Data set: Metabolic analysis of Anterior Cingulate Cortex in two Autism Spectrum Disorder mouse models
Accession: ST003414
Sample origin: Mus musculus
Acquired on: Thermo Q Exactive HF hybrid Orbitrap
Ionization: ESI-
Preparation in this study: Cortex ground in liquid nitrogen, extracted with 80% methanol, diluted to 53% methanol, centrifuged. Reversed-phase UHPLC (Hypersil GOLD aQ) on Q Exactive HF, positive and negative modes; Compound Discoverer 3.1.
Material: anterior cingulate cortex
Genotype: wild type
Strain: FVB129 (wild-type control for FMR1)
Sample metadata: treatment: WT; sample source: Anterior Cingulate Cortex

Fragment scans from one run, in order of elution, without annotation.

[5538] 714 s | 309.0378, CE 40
57.5794 68
81.3812 63
85.7473 68
94.9053 59
103.7825 60
117.3684 67
142.9248 100

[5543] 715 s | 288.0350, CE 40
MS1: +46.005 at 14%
121.1219 13
142.9253 32
179.0661 17
220.2472 16
288.0355 100

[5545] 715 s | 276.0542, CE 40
111.9848 11
130.0176 93
131.0140 100
142.9260 20
143.9252 16
144.0333 34
145.0300 46
192.0641 15
232.0467 32
258.0447 20
261.8646 25
276.0557 47

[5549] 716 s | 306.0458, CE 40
130.0179 23
131.0141 22
144.0092 9
174.0249 80
175.0211 76
202.9348 9
219.8115 12
244.0286 15
262.0382 16
288.0358 100
302.2986 12
306.0463 29

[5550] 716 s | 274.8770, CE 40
68.0620 8
73.0002 8
127.8437 11
129.0213 11
130.0178 49
131.0141 18
142.9252 100
144.0331 23
231.0522 12
242.8507 26
260.8622 39

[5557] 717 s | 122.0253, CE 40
66.0350 63
94.0300 100
122.0252 98

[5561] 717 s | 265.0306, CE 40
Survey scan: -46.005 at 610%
73.0786 5
128.0236 6
131.0147 24
133.0094 100
142.9255 15
160.8056 6
221.0244 25
265.0327 25

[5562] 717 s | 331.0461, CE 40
51.9041 12
141.9288 13
142.9253 100
331.0446 16

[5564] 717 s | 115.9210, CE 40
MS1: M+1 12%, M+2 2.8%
99.9261 40
100.9263 1
115.9210 100

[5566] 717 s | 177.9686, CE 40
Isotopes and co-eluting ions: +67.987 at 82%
59.0140 100
66.8923 7
129.9124 6
160.9856 6
172.9627 7

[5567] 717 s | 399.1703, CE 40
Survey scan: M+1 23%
73.0777 11
154.9477 100
156.9347 8
199.8523 11
399.1700 11

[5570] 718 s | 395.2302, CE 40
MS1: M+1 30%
61.7598 45
63.1978 52
68.6518 55
140.2063 50
299.9344 57
302.2938 100

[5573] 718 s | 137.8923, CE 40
54.1561 11
59.6981 11
137.8919 100

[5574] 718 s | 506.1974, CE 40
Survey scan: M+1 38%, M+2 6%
84.1967 73
101.1449 98
137.6675 80
184.2670 83
213.0063 89
223.5932 85
235.6050 100

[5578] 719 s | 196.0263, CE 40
65.0017 33
132.0133 100
133.0096 87
157.0522 35
176.0195 85
178.0156 44

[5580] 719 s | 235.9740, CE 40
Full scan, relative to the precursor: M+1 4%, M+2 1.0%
59.0140 100
191.9844 7
208.9508 3
235.9738 4

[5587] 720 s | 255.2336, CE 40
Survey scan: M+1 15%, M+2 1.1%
249.0748 1
255.2337 100

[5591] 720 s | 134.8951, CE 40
99.9262 6
134.8950 100

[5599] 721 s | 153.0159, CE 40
90.2612 9
101.1444 8
107.4825 6
114.7514 6
120.8978 7
133.0096 100
153.0166 27

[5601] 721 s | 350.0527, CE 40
59.8366 76
64.8060 75
73.5939 80
88.4308 74
93.1170 76
105.6052 70
150.3881 70
218.0322 100
265.2869 79

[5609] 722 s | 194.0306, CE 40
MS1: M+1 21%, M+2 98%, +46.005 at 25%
57.1882 73
59.0140 93
68.8214 78
70.1833 88
77.1744 76
101.1491 75
130.0173 100
145.8007 81
182.0426 58

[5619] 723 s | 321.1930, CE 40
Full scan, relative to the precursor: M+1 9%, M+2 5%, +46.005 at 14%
74.9910 5
76.9703 48
94.9806 7
98.0045 3
142.9257 8
150.9895 11
152.9686 5
287.1520 5
303.1826 43
305.1622 8
321.1927 100

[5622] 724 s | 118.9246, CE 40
74.8981 1
80.9654 1
99.9263 3
101.9244 4
101.9309 1
109.0078 1
118.9246 100

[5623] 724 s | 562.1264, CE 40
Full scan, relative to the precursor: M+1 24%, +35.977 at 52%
52.0062 19
101.1374 23
107.9270 35
111.1052 20
216.1043 20
248.2888 21
288.1011 20
302.2750 41
502.1056 100

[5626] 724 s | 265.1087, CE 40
68.0862 6
73.9525 7
85.0297 12
88.1195 6
131.0141 16
133.0095 100
142.9261 20
221.0240 20
247.0210 10

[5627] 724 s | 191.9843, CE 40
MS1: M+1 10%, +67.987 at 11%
59.0140 100
61.4829 5
107.9265 8
124.6237 5
169.3887 4

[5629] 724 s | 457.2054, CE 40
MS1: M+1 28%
57.9031 26
75.0263 40
97.0299 59
100.8905 26
119.0508 100
171.0287 26
265.0161 30

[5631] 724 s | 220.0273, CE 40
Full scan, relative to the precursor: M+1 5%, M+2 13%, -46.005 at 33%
80.9733 2
87.0068 3
88.0057 5
89.0025 8
117.9285 3
118.9254 3
143.9256 7
175.9513 4
202.0175 2
202.8518 3
220.0272 100

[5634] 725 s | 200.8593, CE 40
59.0140 2
99.9261 100
100.9262 4
200.8597 71

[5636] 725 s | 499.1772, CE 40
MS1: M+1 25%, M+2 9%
149.8560 7
153.8066 7
209.9930 8
302.2750 11
302.3078 11
499.1787 100

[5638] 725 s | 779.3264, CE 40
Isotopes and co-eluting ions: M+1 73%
59.9190 18
119.0509 25
267.0485 19
302.2776 32
302.3104 25
371.9469 21
779.3240 100

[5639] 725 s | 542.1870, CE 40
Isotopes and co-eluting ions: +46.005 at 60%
65.8834 15
78.9457 18
88.0017 15
130.0179 100
131.0137 34
199.9077 24

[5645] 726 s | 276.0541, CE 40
74.9529 8
130.0177 90
131.0138 100
142.9252 13
143.9260 12
144.0334 31
145.0300 41
232.0477 29
233.0436 15
243.8527 12
258.0451 18
276.0555 40

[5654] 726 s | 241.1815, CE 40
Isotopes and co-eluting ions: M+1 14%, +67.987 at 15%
59.0139 15
74.9989 3
139.9340 6
140.9310 13
141.9290 30
142.9256 9
213.0558 4
241.1813 100

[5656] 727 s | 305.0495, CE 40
84.0137 11
116.9290 11
130.0180 30
131.0144 21
149.1326 10
173.0291 36
174.0246 100
175.0218 30
243.0332 13
287.0388 86
287.1539 16
302.3069 12
305.0463 28

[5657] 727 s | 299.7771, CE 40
51.9717 12
56.0495 10
98.0638 10
124.1369 11
189.2172 11
199.8522 100
299.7775 46

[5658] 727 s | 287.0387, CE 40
52.9449 20
74.0625 22
142.9254 49
287.0385 100

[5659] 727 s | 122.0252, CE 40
66.0349 50
73.0748 19
94.0301 100
122.0251 93

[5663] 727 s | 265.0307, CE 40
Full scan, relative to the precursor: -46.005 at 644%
85.0297 8
131.0139 23
132.0137 5
133.0095 100
137.0035 5
142.9257 16
221.0241 23
265.0334 27

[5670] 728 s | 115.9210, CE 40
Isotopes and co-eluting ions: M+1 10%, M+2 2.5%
99.9260 40
100.9261 1
115.9210 100
